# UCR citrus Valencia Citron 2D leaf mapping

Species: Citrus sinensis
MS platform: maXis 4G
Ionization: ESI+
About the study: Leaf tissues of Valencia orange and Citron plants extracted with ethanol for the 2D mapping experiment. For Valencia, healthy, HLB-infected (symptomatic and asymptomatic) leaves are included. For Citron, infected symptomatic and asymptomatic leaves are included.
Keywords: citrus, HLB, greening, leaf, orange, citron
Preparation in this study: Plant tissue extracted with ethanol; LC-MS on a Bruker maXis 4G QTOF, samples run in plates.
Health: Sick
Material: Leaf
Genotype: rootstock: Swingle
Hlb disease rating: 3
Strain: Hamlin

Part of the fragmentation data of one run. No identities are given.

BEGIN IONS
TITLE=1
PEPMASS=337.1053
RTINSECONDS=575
166.9919 7
195.0397 6
206.9556 7
251.1150 7
251.9359 7
254.7538 6
267.0874 8
279.0872 9
308.1455 6
337.1050 100
END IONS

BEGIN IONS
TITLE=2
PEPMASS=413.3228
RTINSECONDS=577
83.0198 7
83.0448 11
140.0701 9
311.8434 8
329.9084 9
331.3014 9
336.8631 10
343.3951 8
382.3055 9
413.3274 100
END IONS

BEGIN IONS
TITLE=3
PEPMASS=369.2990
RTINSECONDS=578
190.9720 9
213.0553 9
324.3225 8
325.0057 8
339.2238 11
344.8631 11
347.8673 10
362.9170 12
367.2251 8
369.2952 100
END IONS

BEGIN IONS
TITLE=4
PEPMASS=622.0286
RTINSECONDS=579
146.1086 8
245.9180 10
310.9392 9
339.9738 12
393.9736 11
475.9412 8
484.0496 8
575.7684 9
619.4507 8
622.0259 100
END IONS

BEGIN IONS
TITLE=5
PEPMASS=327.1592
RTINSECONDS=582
77.0044 16
115.9644 16
212.8543 17
229.1180 14
239.0799 23
253.0806 27
255.0743 21
284.8849 17
306.7213 21
327.1566 100
END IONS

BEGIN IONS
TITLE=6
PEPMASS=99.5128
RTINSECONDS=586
86.9388 26
88.0059 95
97.0114 100
END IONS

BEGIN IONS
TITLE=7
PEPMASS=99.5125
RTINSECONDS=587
77.4981 10
90.9462 24
97.0104 100
99.5110 95
END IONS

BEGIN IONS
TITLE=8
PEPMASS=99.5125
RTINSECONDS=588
88.0031 57
88.0264 67
97.0114 100
END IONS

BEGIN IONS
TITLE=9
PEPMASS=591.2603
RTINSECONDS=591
460.2315 10
461.2379 12
473.2378 8
475.2428 8
487.2522 8
505.2318 7
531.2521 7
533.2516 15
589.2454 13
591.2612 100
END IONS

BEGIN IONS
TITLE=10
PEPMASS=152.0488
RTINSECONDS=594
107.9537 5
111.0211 10
113.9685 5
120.0239 9
123.0849 5
125.0829 5
126.0465 5
128.0222 5
134.0703 6
152.0469 100
END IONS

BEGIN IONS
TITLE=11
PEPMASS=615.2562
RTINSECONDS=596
465.4501 5
500.8310 7
510.2050 6
524.2184 6
539.2424 100
540.2493 24
541.2545 5
583.2342 5
613.3953 5
615.2616 36
END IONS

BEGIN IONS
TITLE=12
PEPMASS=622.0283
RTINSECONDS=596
236.9759 9
253.0497 8
331.9403 11
393.9806 10
437.8262 10
456.3331 10
509.9075 8
600.6448 10
602.0184 11
622.0232 100
END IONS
